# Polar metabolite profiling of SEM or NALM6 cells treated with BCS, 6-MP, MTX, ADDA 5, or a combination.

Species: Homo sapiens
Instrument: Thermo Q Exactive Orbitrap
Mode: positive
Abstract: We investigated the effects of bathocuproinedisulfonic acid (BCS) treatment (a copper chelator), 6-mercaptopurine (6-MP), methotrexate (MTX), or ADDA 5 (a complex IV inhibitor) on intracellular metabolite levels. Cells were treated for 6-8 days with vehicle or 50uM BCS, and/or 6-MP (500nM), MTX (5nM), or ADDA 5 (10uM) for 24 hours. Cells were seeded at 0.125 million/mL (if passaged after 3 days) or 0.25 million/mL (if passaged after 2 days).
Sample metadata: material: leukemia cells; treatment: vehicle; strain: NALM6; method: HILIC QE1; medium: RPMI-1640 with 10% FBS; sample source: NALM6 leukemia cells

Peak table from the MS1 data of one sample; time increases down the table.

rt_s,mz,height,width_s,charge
878,288.195,4.4e4,76,-
878,72.044,4.2e4,36,-
878,450.340,3.8e4,30,-
878,184.133,3.8e4,10,-
878,118.050,3.8e4,7,-
878,204.170,3.6e4,30,-
878,396.162,3.4e4,28,-
878,427.166,3.2e4,15,-
879,120.065,3.6e5,30,-
879,518.256,3.2e5,103,-
879,115.123,1.3e5,30,-
879,428.384,1.2e5,115,-
879,302.244,9.9e4,110,-
879,286.248,9.4e4,31,-
879,89.107,9.3e4,36,-
879,358.367,7.8e4,36,-
879,368.164,6.7e4,128,-
879,456.231,6.4e4,126,-
879,110.071,5.3e4,72,-
879,230.065,5.1e4,121,-
879,525.280,5.1e4,102,-
879,206.055,4.9e4,36,-
879,145.170,4.4e4,36,-
879,152.107,4.4e4,28,-
879,130.086,4.3e4,48,-
879,168.029,4.3e4,62,-
879,100.075,4.0e4,25,-
879,140.070,3.8e4,44,-
879,428.036,3.7e4,7,-
879,178.071,3.7e4,20,-
879,457.303,3.5e4,21,-
881,370.167,1.4e5,106,-
881,157.170,9.7e4,36,-
881,503.230,8.1e4,36,-
881,189.196,6.0e4,36,-
881,248.123,6.0e4,72,-
881,172.060,5.2e4,43,-
881,130.159,4.0e4,25,-
881,159.168,3.9e4,44,-
881,315.970,3.8e4,13,-
